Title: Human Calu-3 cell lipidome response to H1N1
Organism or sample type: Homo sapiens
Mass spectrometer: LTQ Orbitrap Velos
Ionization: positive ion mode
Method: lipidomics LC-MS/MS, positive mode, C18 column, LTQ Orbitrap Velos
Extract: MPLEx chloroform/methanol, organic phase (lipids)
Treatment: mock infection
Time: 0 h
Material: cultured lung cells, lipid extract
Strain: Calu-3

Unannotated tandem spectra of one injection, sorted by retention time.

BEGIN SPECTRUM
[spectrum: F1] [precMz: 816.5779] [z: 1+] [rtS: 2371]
peak 461.2547 999
peak 463.3468 722
peak 598.4264 617
peak 757.1704 548
peak 798.6224 361
peak 799.4518 199
peak 468.2124 183
peak 788.7933 176
peak 645.7871 159
peak 487.2744 141
peak 597.3940 141
peak 536.0217 135
peak 464.3116 134
peak 415.4292 132
peak 672.4227 125
peak 773.0397 123
peak 613.6075 122
peak 424.3435 121
END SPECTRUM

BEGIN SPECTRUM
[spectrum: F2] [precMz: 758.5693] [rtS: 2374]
peak 183.9612 999
peak 740.5758 888
peak 503.0513 298
peak 281.0035 294
peak 429.1420 171
peak 617.6337 154
peak 573.5449 149
peak 699.4382 107
peak 697.5343 105
peak 741.4867 74
peak 355.0760 52
peak 504.1641 40
peak 341.1003 39
peak 430.0624 38
peak 698.4998 32
peak 282.0693 22
END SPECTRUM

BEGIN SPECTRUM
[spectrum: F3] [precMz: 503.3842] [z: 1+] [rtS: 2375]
peak 247.0999 999
peak 486.3811 858
peak 485.3845 507
peak 281.1085 384
peak 377.1346 256
peak 415.0632 210
peak 349.2378 151
peak 457.0987 141
peak 461.4622 135
peak 447.4603 126
peak 369.8721 119
peak 467.3442 113
peak 445.0564 106
peak 475.5152 94
peak 418.2603 79
peak 400.7427 76
peak 310.0207 73
peak 355.1149 68
END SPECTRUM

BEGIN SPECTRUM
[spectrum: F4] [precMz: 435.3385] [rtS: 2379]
peak 322.8847 999
peak 324.8606 369
peak 320.8534 364
peak 291.1667 190
peak 290.1766 182
peak 277.1789 180
peak 276.1055 145
peak 417.2995 129
peak 141.1087 108
peak 210.9807 93
peak 323.9822 88
peak 289.2403 78
peak 142.0562 75
peak 127.0314 66
peak 212.8762 61
peak 275.1423 57
peak 321.8732 46
peak 295.2182 42
END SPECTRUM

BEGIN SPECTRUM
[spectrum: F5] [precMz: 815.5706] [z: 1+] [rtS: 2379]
peak 184.0730 999
peak 815.5644 788
peak 423.2721 119
peak 415.2797 65
peak 185.0771 57
peak 219.1740 49
END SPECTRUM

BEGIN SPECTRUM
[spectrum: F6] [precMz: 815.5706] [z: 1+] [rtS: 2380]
peak 423.2586 999
peak 415.2868 754
peak 797.4117 223
peak 183.9559 147
peak 596.3971 130
peak 730.7001 129
peak 758.6097 97
peak 783.2825 92
peak 378.2470 88
peak 802.3621 69
peak 691.5959 66
peak 716.6500 65
peak 801.1377 63
peak 528.8450 60
peak 480.1186 57
peak 457.3231 55
peak 717.5935 52
peak 441.3194 48
END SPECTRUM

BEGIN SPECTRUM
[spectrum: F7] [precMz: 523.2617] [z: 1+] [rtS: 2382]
peak 159.0085 999
peak 215.0356 431
peak 253.0932 394
peak 505.3718 318
peak 504.5922 109
peak 131.0723 53
peak 271.1063 38
peak 467.2767 33
peak 141.0391 30
peak 144.0861 20
END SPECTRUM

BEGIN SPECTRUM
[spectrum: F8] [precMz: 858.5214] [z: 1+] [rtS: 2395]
peak 283.0187 999
peak 184.0731 408
peak 576.5063 216
peak 284.0221 170
peak 598.4871 40
peak 265.0081 38
peak 575.5023 37
peak 262.2526 20
END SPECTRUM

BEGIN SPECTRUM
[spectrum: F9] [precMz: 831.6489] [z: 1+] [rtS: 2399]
peak 184.0731 999
peak 283.0184 159
peak 185.0769 131
peak 648.5014 23
peak 549.4883 22
END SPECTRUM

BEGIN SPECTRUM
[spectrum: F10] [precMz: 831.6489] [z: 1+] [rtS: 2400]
peak 813.6085 999
peak 282.9712 643
peak 571.5166 610
peak 772.4569 384
peak 744.4999 378
peak 613.3763 260
peak 507.4323 221
peak 511.4393 214
peak 651.4523 193
peak 646.5353 180
peak 718.3859 178
peak 185.1415 173
peak 589.5367 172
peak 706.1615 172
peak 804.7272 168
peak 489.7336 154
peak 814.2266 143
peak 460.3050 134
END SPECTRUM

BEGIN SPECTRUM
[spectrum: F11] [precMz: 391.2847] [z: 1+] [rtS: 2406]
peak 391.2900 999
peak 279.1587 391
peak 195.1092 270
peak 349.1936 236
peak 149.0331 235
peak 374.1584 225
peak 369.3750 213
peak 333.3578 188
peak 208.0317 131
peak 209.2221 129
peak 372.9467 120
peak 269.2819 115
peak 382.1149 110
peak 311.2864 105
peak 383.9743 104
peak 309.2753 104
peak 177.2212 91
peak 303.1360 86
END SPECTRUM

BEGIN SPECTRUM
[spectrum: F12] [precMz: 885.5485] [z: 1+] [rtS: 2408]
peak 184.0729 999
peak 283.0184 115
peak 185.0770 82
peak 625.5217 63
peak 285.0223 54
peak 284.0200 48
peak 95.0858 43
peak 313.2726 40
peak 124.9993 40
peak 313.2531 37
peak 369.2788 36
peak 339.2869 30
peak 109.1014 27
peak 792.9671 25
peak 355.2711 24
peak 191.0426 24
peak 826.8918 23
peak 361.2764 23
END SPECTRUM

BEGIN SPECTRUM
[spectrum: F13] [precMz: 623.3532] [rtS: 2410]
peak 416.1963 999
peak 417.2228 946
peak 567.2308 763
peak 481.1216 563
peak 415.1675 465
peak 339.2123 313
peak 225.1135 201
peak 239.2056 197
peak 206.9970 178
peak 338.1931 164
peak 241.1078 131
peak 579.6990 116
peak 226.1959 116
peak 240.1465 115
peak 227.1581 107
peak 566.2481 106
peak 337.2285 103
peak 272.1046 84
END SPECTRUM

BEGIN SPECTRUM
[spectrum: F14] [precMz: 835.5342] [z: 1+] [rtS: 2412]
peak 184.0729 999
peak 748.4938 429
peak 652.5970 224
peak 652.4950 75
peak 138.9044 71
peak 623.3790 70
peak 174.0432 68
peak 590.3149 65
peak 212.0560 65
peak 188.9547 62
peak 330.6839 62
peak 709.8045 61
peak 430.1407 60
peak 158.0869 54
END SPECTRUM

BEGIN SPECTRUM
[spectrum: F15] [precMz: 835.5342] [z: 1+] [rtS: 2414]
peak 776.6008 999
peak 748.6832 768
peak 817.5173 433
peak 747.6155 244
peak 650.4722 200
peak 183.9859 171
peak 818.5709 171
peak 652.6058 137
peak 715.8380 131
peak 552.4054 115
peak 505.3717 112
peak 826.3895 99
peak 707.4644 90
peak 635.9838 86
peak 579.5424 85
peak 686.1927 84
peak 654.3530 82
peak 355.9750 81
END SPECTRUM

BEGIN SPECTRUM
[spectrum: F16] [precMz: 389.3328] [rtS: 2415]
peak 269.2736 999
peak 371.3594 470
peak 268.2507 440
peak 267.2350 296
peak 106.1118 210
peak 251.2870 179
peak 105.0898 171
peak 372.2709 126
peak 315.2437 120
peak 207.0231 97
peak 250.1874 96
peak 331.3579 96
peak 357.1848 89
peak 109.1428 76
peak 330.0563 74
peak 217.0840 68
peak 137.1626 68
peak 231.2631 68
END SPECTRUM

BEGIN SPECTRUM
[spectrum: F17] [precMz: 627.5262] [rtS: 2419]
peak 340.3446 999
peak 341.3615 836
peak 339.2813 524
peak 609.5936 117
peak 345.2362 77
peak 270.2311 65
peak 204.1376 48
peak 553.5239 42
peak 569.6486 34
peak 394.3818 33
peak 203.2300 32
peak 541.0510 32
peak 202.1716 30
peak 269.1863 29
peak 287.2289 28
peak 266.2945 27
peak 344.3328 26
peak 305.2628 25
END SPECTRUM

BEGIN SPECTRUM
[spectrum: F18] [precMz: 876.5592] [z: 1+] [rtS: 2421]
peak 791.6447 999
peak 817.6548 857
peak 816.8993 763
peak 789.6412 505
peak 857.9507 463
peak 538.7090 451
peak 859.8619 449
peak 756.7722 429
peak 724.4227 259
peak 818.4690 234
peak 867.9578 217
peak 594.2709 215
peak 287.0784 195
peak 805.8899 176
peak 555.2972 172
peak 861.2655 166
peak 758.6060 163
peak 291.3470 163
END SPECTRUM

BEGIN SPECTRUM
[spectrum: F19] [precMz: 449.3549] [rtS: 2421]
peak 449.3608 999
peak 329.2421 801
peak 149.0230 656
peak 150.0265 492
peak 151.0282 141
peak 232.0789 59
peak 311.1530 55
peak 286.9059 55
peak 315.1987 53
peak 114.0421 49
peak 272.9122 49
peak 395.2916 48
peak 311.2290 43
peak 332.3840 43
END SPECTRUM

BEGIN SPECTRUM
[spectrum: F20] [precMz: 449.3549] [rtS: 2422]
peak 308.1341 999
peak 309.1834 963
peak 329.2019 879
peak 291.1310 451
peak 431.3336 451
peak 141.1146 446
peak 290.2826 409
peak 307.1310 328
peak 142.0900 300
peak 289.2000 205
peak 432.3139 157
peak 440.8250 89
peak 151.0242 83
peak 389.2141 74
peak 391.2952 69
peak 99.1202 68
peak 149.1188 64
peak 337.3278 62
END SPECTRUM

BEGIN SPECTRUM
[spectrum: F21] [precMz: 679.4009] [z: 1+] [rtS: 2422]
peak 184.0732 999
peak 621.3490 415
peak 309.2813 107
peak 185.0768 104
peak 133.0852 96
peak 247.1399 65
peak 619.8362 63
peak 511.3828 59
peak 379.0314 58
peak 341.7575 58
peak 103.8738 52
peak 247.2087 51
peak 92.8828 49
peak 226.8324 46
END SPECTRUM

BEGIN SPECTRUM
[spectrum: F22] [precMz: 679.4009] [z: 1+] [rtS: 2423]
peak 661.1225 999
peak 661.8139 772
peak 662.5138 477
peak 559.5577 445
peak 633.3911 352
peak 658.2761 331
peak 368.2497 302
peak 338.4003 245
peak 491.1345 224
peak 269.8689 209
peak 372.4302 200
peak 307.1855 197
peak 556.6994 184
peak 619.0781 171
peak 547.6802 164
peak 309.3690 157
peak 210.0587 152
peak 437.1939 152
END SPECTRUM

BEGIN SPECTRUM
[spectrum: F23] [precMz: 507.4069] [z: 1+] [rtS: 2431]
peak 489.2931 999
peak 490.4055 346
peak 471.4069 200
peak 447.3586 183
peak 501.1408 159
peak 433.2842 151
peak 253.1523 147
peak 367.1251 126
peak 451.3010 124
peak 225.0378 120
peak 409.3287 115
peak 461.5303 104
peak 365.3643 103
peak 476.1849 96
peak 449.0916 90
peak 498.3820 88
peak 499.5269 87
peak 445.2316 81
END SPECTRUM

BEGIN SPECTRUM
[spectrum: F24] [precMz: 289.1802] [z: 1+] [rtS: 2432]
peak 271.2827 999
peak 204.9891 438
peak 240.9842 351
peak 107.0135 271
peak 260.2170 176
peak 272.0698 167
peak 261.1069 164
peak 247.3027 158
peak 173.0964 157
peak 135.1812 148
peak 257.2332 132
peak 232.7513 128
peak 197.1019 106
peak 179.0564 82
peak 229.0181 81
peak 211.2695 75
peak 177.1311 71
peak 178.0584 71
END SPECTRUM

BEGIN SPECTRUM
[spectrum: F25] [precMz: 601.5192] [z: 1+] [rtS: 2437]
peak 601.5253 999
peak 265.2305 260
peak 263.2846 140
peak 319.2634 100
peak 583.8005 56
peak 315.3143 53
peak 321.2483 49
peak 301.2818 30
peak 245.1471 28
peak 345.3470 25
peak 177.1984 24
peak 313.2873 23
peak 163.1189 23
peak 558.2277 22
peak 203.2375 22
peak 339.2729 21
peak 189.2289 21
peak 584.5248 20
END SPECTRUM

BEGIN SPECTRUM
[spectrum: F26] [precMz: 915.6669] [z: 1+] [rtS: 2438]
peak 469.2986 999
peak 907.2196 203
peak 897.4952 184
peak 655.5980 155
peak 651.8030 109
peak 898.5770 107
peak 314.9501 91
peak 671.6422 87
peak 856.6805 82
peak 841.7168 75
peak 795.6489 73
peak 880.2653 72
peak 469.9516 71
peak 591.4670 71
peak 732.6416 66
peak 858.8813 65
peak 642.7913 64
peak 830.5973 61
END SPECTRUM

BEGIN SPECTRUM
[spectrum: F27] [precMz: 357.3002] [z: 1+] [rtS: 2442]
peak 269.0953 999
peak 339.3465 671
peak 221.1148 516
peak 231.2014 456
peak 285.2585 435
peak 244.0091 428
peak 176.0840 264
peak 321.2588 262
peak 311.1003 194
peak 257.2458 193
peak 225.1017 176
peak 298.2260 171
peak 325.2843 169
peak 267.1701 162
peak 187.1089 157
peak 83.0266 153
peak 229.1423 150
peak 261.2638 119
END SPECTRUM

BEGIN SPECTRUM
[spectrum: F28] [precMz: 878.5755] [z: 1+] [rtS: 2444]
peak 184.0732 999
peak 286.9899 491
peak 146.9821 68
peak 654.1809 58
peak 868.3566 56
peak 744.6993 56
peak 614.6706 53
peak 408.2116 52
peak 701.7903 50
peak 630.6656 50
peak 264.7662 50
peak 686.4202 50
peak 570.8266 49
peak 104.8814 49
peak 627.4170 48
peak 796.4956 43
peak 154.8849 42
END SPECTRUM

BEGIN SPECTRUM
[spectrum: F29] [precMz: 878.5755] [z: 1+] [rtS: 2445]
peak 819.6451 999
peak 286.9695 622
peak 676.7283 511
peak 860.2904 314
peak 861.4536 311
peak 841.8706 206
peak 698.5742 189
peak 849.1276 188
peak 791.2839 173
peak 619.5632 160
peak 865.0425 148
peak 424.1981 130
peak 487.2549 127
peak 573.2674 115
peak 725.8580 113
peak 463.3167 110
peak 601.4482 108
peak 760.0193 106
END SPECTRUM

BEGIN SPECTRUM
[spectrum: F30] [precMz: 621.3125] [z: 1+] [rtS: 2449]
peak 565.2377 999
peak 509.2972 459
peak 433.1530 222
peak 335.1647 141
peak 271.1505 136
peak 377.1119 90
peak 241.0863 88
peak 415.2766 84
peak 453.0853 76
peak 279.1209 45
peak 557.4731 35
peak 179.1272 24
peak 243.1441 23
peak 215.1131 22
peak 239.0826 22
peak 494.3334 22
peak 283.1306 21
peak 351.2056 20
END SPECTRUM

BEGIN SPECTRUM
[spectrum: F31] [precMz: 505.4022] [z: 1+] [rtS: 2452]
peak 487.5249 999
peak 447.3716 500
peak 471.4977 332
peak 488.4938 331
peak 273.2638 324
peak 479.2655 296
peak 427.3747 251
peak 195.0930 242
peak 237.2336 234
peak 217.2062 228
peak 459.4021 178
peak 325.3618 174
peak 469.4816 165
peak 329.3472 152
peak 353.1913 148
peak 366.2521 141
peak 156.9984 136
peak 443.0254 116
END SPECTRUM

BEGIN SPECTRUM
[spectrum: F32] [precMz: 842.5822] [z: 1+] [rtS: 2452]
peak 450.3257 999
peak 449.3667 995
peak 824.6481 971
peak 622.5720 696
peak 184.2003 428
peak 783.7637 365
peak 657.9031 331
peak 560.3843 305
peak 262.2137 270
peak 701.7886 262
peak 825.9648 257
peak 524.5594 245
peak 643.6610 219
peak 753.6981 205
peak 744.6088 200
peak 632.8107 175
peak 646.4092 170
peak 623.4167 159
END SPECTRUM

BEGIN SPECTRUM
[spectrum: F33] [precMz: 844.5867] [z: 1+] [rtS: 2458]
peak 788.5659 999
peak 659.6683 809
peak 672.5839 352
peak 826.6121 295
peak 785.6698 193
peak 732.4791 113
peak 827.5387 101
peak 808.7593 90
peak 803.4534 77
peak 624.6782 58
peak 650.6295 55
peak 184.0353 54
peak 464.3918 54
peak 646.5742 49
peak 265.9782 49
peak 487.2585 46
peak 800.1809 42
peak 733.7644 42
END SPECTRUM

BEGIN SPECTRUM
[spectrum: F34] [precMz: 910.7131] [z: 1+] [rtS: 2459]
peak 651.6180 999
peak 693.3495 385
peak 650.6967 311
peak 893.7194 265
peak 649.6403 263
peak 894.6443 150
peak 474.2142 129
peak 692.1740 117
peak 851.4297 114
peak 666.3075 103
peak 807.4993 97
peak 824.5734 97
peak 475.1733 94
peak 648.4549 91
peak 285.1761 89
peak 852.9471 77
peak 628.0493 69
peak 669.6707 68
END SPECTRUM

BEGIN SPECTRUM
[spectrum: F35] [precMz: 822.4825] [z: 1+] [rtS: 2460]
peak 763.5817 999
peak 518.3917 765
peak 300.0881 401
peak 584.3651 391
peak 386.3130 328
peak 492.4236 280
peak 484.1891 267
peak 724.5426 251
peak 804.6328 236
peak 185.9908 202
peak 604.5024 189
peak 624.5541 179
peak 509.1608 171
peak 485.4092 150
peak 623.8578 126
peak 561.4515 92
peak 673.3518 75
peak 660.6042 59
END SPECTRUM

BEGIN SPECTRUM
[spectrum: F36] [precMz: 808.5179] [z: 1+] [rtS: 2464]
peak 808.5152 999
peak 152.0069 762
peak 371.1776 619
peak 370.1744 519
peak 219.1745 416
peak 241.1564 340
peak 220.1779 327
peak 372.1797 258
peak 242.1597 258
peak 590.3476 240
peak 589.3442 188
peak 153.0107 95
peak 221.1808 74
peak 243.1631 65
peak 588.3411 45
peak 154.0111 38
END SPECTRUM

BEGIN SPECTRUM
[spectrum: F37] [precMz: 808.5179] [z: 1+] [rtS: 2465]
peak 590.3834 999
peak 589.4044 751
peak 371.1635 446
peak 370.1895 357
peak 588.3776 189
peak 372.1790 177
peak 241.1231 66
peak 242.1145 46
END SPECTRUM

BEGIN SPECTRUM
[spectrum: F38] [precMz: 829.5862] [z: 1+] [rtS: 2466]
peak 612.3108 999
peak 820.2740 296
peak 628.3420 235
peak 219.2522 187
peak 547.0623 165
peak 613.4182 139
peak 548.2908 133
peak 786.6954 102
peak 463.2151 98
peak 260.8646 95
peak 653.4711 94
peak 543.6190 89
peak 731.6360 76
peak 816.3040 76
peak 691.2686 69
peak 410.1176 68
peak 683.5645 58
peak 811.0491 53
END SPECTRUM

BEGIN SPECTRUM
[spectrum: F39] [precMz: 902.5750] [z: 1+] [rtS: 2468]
peak 902.5685 999
peak 847.5254 389
peak 885.6237 379
peak 849.4976 344
peak 842.4700 324
peak 815.4678 309
peak 884.8354 274
peak 620.3574 240
peak 286.9763 200
peak 843.5417 176
peak 888.5768 173
peak 487.2766 157
peak 503.3830 154
peak 470.4578 118
peak 637.9780 117
peak 742.5992 113
peak 585.1713 113
peak 818.2825 107
END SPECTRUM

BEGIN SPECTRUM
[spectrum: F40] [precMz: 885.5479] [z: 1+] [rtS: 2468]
peak 625.5328 999
peak 283.0368 181
peak 867.5015 165
peak 603.5446 162
peak 667.4271 127
peak 449.3322 90
peak 283.9529 88
peak 602.4796 67
peak 285.0393 66
peak 601.5267 63
peak 343.2150 59
peak 623.7731 56
peak 875.9510 51
peak 697.7452 47
peak 649.1042 29
peak 643.6881 28
peak 795.9172 27
peak 626.3109 26
END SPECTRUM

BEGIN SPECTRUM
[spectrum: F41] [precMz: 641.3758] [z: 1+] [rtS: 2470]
peak 194.9617 999
peak 623.4784 581
peak 624.5273 291
peak 609.4677 184
peak 583.4804 184
peak 313.0635 133
peak 604.0008 125
peak 606.8022 119
peak 556.9316 115
peak 471.2327 113
peak 497.2067 104
peak 516.6081 103
peak 495.4643 100
peak 369.7270 82
peak 383.3453 82
peak 469.3857 77
peak 565.5157 72
peak 581.4807 72
END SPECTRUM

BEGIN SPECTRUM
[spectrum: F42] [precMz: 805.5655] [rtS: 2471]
peak 588.3661 999
peak 370.1333 530
peak 241.1550 80
END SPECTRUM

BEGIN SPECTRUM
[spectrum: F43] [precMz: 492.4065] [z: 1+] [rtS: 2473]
peak 264.3324 999
peak 236.2049 801
peak 447.3297 348
peak 475.2842 242
peak 462.7083 233
peak 475.9750 183
peak 270.3108 84
peak 211.1018 63
peak 282.0963 51
END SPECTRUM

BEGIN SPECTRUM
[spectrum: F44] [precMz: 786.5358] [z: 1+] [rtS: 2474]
peak 184.0811 999
peak 767.2852 604
peak 185.1213 421
peak 505.4780 328
peak 727.6644 324
peak 768.2629 312
peak 524.4374 220
peak 523.0201 193
peak 636.4015 177
peak 623.5018 154
peak 683.0651 149
peak 568.4817 114
peak 769.2388 90
END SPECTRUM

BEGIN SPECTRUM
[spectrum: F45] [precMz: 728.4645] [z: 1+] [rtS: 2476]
peak 510.3865 999
peak 367.1638 800
peak 184.1116 777
peak 684.5585 739
peak 671.4760 703
peak 669.3828 623
peak 548.0679 596
peak 722.4515 489
peak 518.3724 397
peak 511.4534 339
peak 705.6478 327
peak 521.2070 308
peak 672.3835 253
peak 696.3169 241
peak 328.2218 210
peak 428.2884 151
END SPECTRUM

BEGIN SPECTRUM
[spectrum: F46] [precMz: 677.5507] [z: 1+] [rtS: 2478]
peak 184.0732 999
peak 185.0768 283
peak 186.0775 130
peak 124.9998 28
END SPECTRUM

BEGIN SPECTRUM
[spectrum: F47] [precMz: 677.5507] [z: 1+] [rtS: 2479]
peak 183.9679 999
peak 184.9875 441
peak 677.5582 247
peak 659.6657 181
peak 185.9916 142
peak 660.4527 27
peak 459.1504 23
END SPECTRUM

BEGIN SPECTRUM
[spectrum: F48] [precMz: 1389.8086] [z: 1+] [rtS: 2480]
peak 1171.7971 999
peak 1170.7607 695
peak 953.5323 329
peak 1372.2723 278
peak 952.6266 205
peak 734.2368 106
peak 879.6339 98
peak 1321.9188 73
peak 1303.7513 64
peak 1169.5286 64
peak 954.9647 61
peak 802.3668 59
peak 1327.1442 49
peak 955.5760 47
peak 1172.5740 46
peak 823.5886 43
peak 1302.3475 41
peak 1345.7886 41
END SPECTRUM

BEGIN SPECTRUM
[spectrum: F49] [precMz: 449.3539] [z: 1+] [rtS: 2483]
peak 309.1705 999
peak 290.2250 972
peak 142.1263 815
peak 291.1993 811
peak 308.2364 529
peak 431.3583 219
peak 289.2105 165
peak 86.1032 136
peak 307.3648 96
peak 393.1772 84
peak 149.0035 71
peak 341.3508 70
peak 361.2369 58
peak 253.2959 53
peak 417.2303 34
peak 168.1941 32
peak 414.2035 20
END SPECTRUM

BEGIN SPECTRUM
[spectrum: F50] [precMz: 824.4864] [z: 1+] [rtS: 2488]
peak 739.6588 999
peak 788.3630 834
peak 765.6224 806
peak 806.4435 609
peak 303.0571 524
peak 782.1564 503
peak 761.4622 307
peak 334.7916 234
peak 679.5631 211
peak 701.5673 129
peak 725.0509 94
END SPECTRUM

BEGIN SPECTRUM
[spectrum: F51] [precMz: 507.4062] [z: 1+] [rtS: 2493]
peak 409.3487 999
peak 507.4042 921
peak 247.1585 86
peak 207.0716 78
peak 252.8769 54
peak 477.4314 44
peak 237.8393 31
END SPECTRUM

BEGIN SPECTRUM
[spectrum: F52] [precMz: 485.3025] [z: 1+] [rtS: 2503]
peak 467.4178 999
peak 426.8281 888
peak 307.1751 348
peak 329.3361 299
peak 436.2465 280
peak 174.1229 255
peak 403.2797 241
peak 450.6959 222
peak 274.1827 206
peak 421.1486 196
peak 454.2170 188
peak 337.1559 183
peak 213.2350 172
peak 180.0780 164
peak 424.3152 153
peak 267.2066 135
peak 479.2305 133
peak 287.2818 126
END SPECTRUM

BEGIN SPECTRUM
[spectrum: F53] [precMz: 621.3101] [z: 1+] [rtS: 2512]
peak 621.3040 999
peak 565.2722 686
peak 509.2152 318
peak 433.1527 195
peak 271.2060 85
peak 335.1075 81
peak 241.1768 56
peak 453.2142 44
peak 279.0275 40
peak 565.9110 31
peak 295.0581 29
peak 215.1115 27
peak 351.3200 19
peak 377.0903 19
peak 222.9962 18
END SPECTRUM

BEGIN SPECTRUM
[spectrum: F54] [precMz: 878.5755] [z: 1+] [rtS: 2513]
peak 184.0732 999
peak 793.4947 532
peak 286.9902 184
peak 146.9820 104
peak 791.4601 96
peak 819.6182 64
peak 821.5103 42
peak 473.4673 37
peak 807.4656 36
peak 384.9804 36
peak 302.1371 33
peak 248.8907 33
peak 730.5819 33
peak 116.1452 32
peak 722.2822 29
END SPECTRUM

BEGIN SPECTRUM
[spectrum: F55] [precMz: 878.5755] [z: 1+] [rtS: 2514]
peak 819.7555 999
peak 860.7881 494
peak 869.6552 477
peak 793.7714 443
peak 729.7135 306
peak 312.1515 257
peak 851.4500 225
peak 388.0597 191
peak 802.4922 189
peak 801.4685 159
peak 739.2659 146
peak 405.0084 141
peak 463.5161 134
peak 727.7023 129
peak 514.3508 127
peak 384.0277 125
peak 622.1868 122
peak 850.1367 120
END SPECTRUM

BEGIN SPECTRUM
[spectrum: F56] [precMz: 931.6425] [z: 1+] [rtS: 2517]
peak 286.9902 999
peak 671.4434 258
peak 287.9929 184
peak 288.9951 143
peak 184.0730 101
peak 391.1596 77
peak 248.8454 60
peak 768.4473 58
peak 228.2700 58
peak 635.7791 54
peak 302.1510 52
peak 569.2599 51
peak 285.3131 51
peak 479.5492 50
peak 439.0052 49
peak 841.4509 49
peak 520.4440 49
peak 437.8144 49
END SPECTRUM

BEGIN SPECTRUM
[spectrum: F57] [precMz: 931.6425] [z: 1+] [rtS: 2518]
peak 671.5839 999
peak 287.0785 984
peak 667.4835 413
peak 904.5060 361
peak 913.6469 338
peak 809.7263 313
peak 287.9987 270
peak 871.5948 238
peak 845.3994 236
peak 648.3547 234
peak 844.5946 220
peak 873.6071 217
peak 689.6478 203
peak 547.9976 199
peak 891.8718 192
peak 269.0550 181
peak 831.2954 179
peak 559.0715 177
END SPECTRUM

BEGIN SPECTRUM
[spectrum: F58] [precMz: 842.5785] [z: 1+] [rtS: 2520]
peak 680.5536 999
peak 824.7904 930
peak 825.6140 673
peak 662.5519 544
peak 487.1974 528
peak 463.5205 511
peak 184.1322 467
peak 812.3790 434
peak 506.5254 418
peak 518.4427 406
peak 782.2654 388
peak 498.2776 375
peak 582.6053 346
peak 756.9164 343
peak 740.6333 321
peak 538.5529 290
peak 262.2304 289
peak 681.7919 284
END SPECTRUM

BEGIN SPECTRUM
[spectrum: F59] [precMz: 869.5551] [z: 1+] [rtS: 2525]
peak 609.5770 999
peak 851.5004 427
peak 286.9855 327
peak 464.2834 287
peak 507.1587 256
peak 489.3228 245
peak 662.4744 244
peak 784.8782 233
peak 729.4006 220
peak 511.1753 164
peak 311.2703 151
peak 704.5000 146
peak 613.5316 142
peak 568.3597 140
peak 810.8480 136
peak 834.4957 129
peak 361.0177 118
peak 610.3225 112
END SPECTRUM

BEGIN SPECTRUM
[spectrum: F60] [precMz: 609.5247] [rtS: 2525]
peak 609.5226 999
peak 184.0733 195
peak 93.0698 156
peak 131.0856 150
peak 119.0852 148
peak 109.1013 143
peak 95.0858 142
peak 133.1010 125
peak 145.1010 111
peak 369.2747 99
peak 107.0858 95
peak 99.1169 89
peak 91.0540 89
peak 97.1018 87
peak 159.1166 84
peak 121.1015 83
peak 147.1165 82
peak 117.0694 81
END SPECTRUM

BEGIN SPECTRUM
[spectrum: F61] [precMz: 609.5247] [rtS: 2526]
peak 281.2617 999
peak 225.2710 456
peak 141.0787 336
peak 369.2984 319
peak 311.3204 278
peak 263.2819 268
peak 155.1344 205
peak 171.0818 193
peak 595.3420 142
peak 241.2376 122
peak 169.2067 122
peak 303.2344 100
peak 209.1950 97
peak 143.0707 92
peak 567.1942 84
peak 341.2597 80
peak 591.9579 79
peak 237.2388 77
END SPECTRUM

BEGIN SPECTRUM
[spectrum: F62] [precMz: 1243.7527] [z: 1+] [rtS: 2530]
peak 1068.1440 999
peak 622.4530 663
peak 1226.2522 661
peak 987.7096 597
peak 1207.6831 582
peak 1192.4113 547
peak 911.6278 516
peak 931.3203 483
peak 1080.9468 458
peak 954.7939 456
peak 817.5834 372
peak 944.6598 350
peak 1183.6237 311
peak 906.0725 309
peak 1051.1068 279
peak 1208.3275 264
peak 945.7620 254
peak 1219.3252 191
END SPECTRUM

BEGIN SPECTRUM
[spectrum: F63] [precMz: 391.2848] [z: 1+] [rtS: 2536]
peak 279.0964 999
peak 149.0154 786
peak 113.1195 331
peak 167.0206 187
peak 261.1398 179
peak 373.4149 78
peak 278.1439 63
peak 195.2234 52
peak 294.2455 48
peak 251.0759 41
peak 243.2233 41
peak 344.9900 41
peak 374.2988 35
peak 293.2003 34
peak 361.9205 33
peak 332.2421 29
peak 355.1783 26
peak 89.0246 26
END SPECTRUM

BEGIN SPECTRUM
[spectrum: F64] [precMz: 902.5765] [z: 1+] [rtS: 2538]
peak 884.6514 999
peak 843.5208 512
peak 885.2889 341
peak 583.5361 302
peak 620.2591 264
peak 873.4438 249
peak 761.1886 240
peak 483.2272 229
peak 287.1896 193
peak 841.6956 182
peak 828.3783 180
peak 780.5049 178
peak 454.3965 173
peak 893.6953 169
peak 844.7198 162
peak 814.4343 147
peak 488.4797 146
peak 313.3652 144
END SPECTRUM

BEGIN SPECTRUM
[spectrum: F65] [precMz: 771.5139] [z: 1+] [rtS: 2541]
peak 313.2734 999
peak 339.2891 977
peak 433.2321 639
peak 459.2480 636
peak 120.9662 600
peak 184.0730 315
peak 361.2708 122
peak 195.0026 112
peak 335.2555 75
peak 771.5123 48
peak 185.0767 40
peak 95.0856 22
peak 415.2231 22
END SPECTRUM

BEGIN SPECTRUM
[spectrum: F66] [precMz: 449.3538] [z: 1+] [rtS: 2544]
peak 290.2020 999
peak 291.1729 953
peak 141.1031 549
peak 142.1286 417
peak 289.3135 362
peak 308.1756 308
peak 309.1967 287
peak 431.3084 149
peak 307.2873 104
peak 393.4524 87
peak 389.3659 82
peak 85.0360 76
peak 390.3717 70
peak 143.1552 67
peak 150.0736 53
peak 185.0953 48
peak 431.9436 24
peak 418.0378 24
END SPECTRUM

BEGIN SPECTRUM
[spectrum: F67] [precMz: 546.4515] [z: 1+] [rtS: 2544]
peak 529.3955 999
peak 346.1368 238
peak 345.2883 167
peak 405.2528 137
peak 447.4602 113
peak 537.4277 79
peak 486.3886 77
peak 420.3647 64
peak 450.1129 57
peak 445.4851 54
peak 530.1171 54
peak 321.3534 54
peak 347.2900 54
peak 538.0510 52
peak 501.2812 48
peak 354.1867 48
peak 510.4345 45
peak 434.3312 43
END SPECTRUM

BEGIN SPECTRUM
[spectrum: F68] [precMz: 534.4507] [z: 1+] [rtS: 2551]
peak 516.4908 999
peak 517.4285 938
peak 474.3289 797
peak 525.7438 262
peak 476.5667 239
peak 412.3020 217
peak 447.7566 189
peak 350.3367 166
peak 452.4562 152
peak 491.0707 149
peak 479.2501 117
peak 498.3598 114
peak 326.1837 113
peak 474.9966 100
peak 502.7259 100
peak 349.1710 96
peak 251.1901 90
peak 366.2643 90
END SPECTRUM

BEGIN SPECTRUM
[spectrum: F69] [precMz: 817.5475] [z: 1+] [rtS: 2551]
peak 184.0731 999
peak 283.0186 795
peak 219.1740 477
peak 535.5095 164
peak 198.9737 157
peak 185.0769 131
peak 192.0017 97
peak 465.8976 69
peak 300.3737 64
peak 205.7641 64
peak 408.3512 60
peak 639.8008 59
peak 700.8693 58
peak 173.9081 57
peak 302.0292 54
peak 243.9455 53
peak 362.9580 52
peak 413.2075 50
END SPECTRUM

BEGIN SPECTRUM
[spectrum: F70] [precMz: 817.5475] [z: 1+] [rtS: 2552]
peak 708.5155 999
peak 785.2253 654
peak 579.4830 596
peak 198.9715 531
peak 715.0085 459
peak 792.4888 395
peak 719.3856 374
peak 757.5386 367
peak 283.1107 357
peak 813.0696 350
peak 535.4045 342
peak 775.7330 338
peak 413.2051 323
peak 551.2225 311
peak 745.4437 298
peak 737.3657 282
peak 794.0757 265
peak 515.3807 247
END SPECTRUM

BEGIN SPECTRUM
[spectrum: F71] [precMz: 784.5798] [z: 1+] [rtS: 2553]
peak 725.5260 999
peak 766.5299 844
peak 184.0140 790
peak 710.7815 517
peak 347.0883 341
peak 577.7026 245
peak 599.6440 245
peak 664.3202 241
peak 724.1959 224
peak 741.5172 222
peak 219.0792 208
peak 643.3815 188
peak 565.5404 188
peak 555.4571 186
peak 728.5801 178
peak 504.2736 172
peak 470.1669 163
peak 436.2802 162
END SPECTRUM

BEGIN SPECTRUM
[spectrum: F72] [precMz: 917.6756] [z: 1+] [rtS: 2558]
peak 470.3127 999
peak 471.2958 581
peak 469.3275 490
peak 657.4833 38
peak 899.5675 21
END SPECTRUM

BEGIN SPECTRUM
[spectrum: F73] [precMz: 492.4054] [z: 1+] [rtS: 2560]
peak 447.2786 999
peak 474.5171 456
peak 475.2831 103
peak 270.3052 94
peak 286.3032 70
peak 464.4827 61
peak 417.4528 59
peak 450.4049 58
peak 432.7284 54
peak 336.9798 47
peak 462.3691 41
peak 439.1384 37
peak 463.4270 35
peak 429.1130 30
peak 411.8608 28
peak 296.1023 26
peak 367.2572 24
END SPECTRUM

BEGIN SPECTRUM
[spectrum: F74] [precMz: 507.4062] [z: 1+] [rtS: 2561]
peak 489.4561 999
peak 447.2347 350
peak 477.5311 251
peak 490.4276 222
peak 448.7209 213
peak 471.3564 185
peak 251.2266 130
peak 488.0395 116
peak 395.3286 110
peak 435.3104 93
peak 245.0012 81
peak 250.2053 77
peak 419.2442 70
peak 414.8043 69
peak 389.2102 65
peak 260.0803 62
peak 390.3623 61
peak 183.9548 61
END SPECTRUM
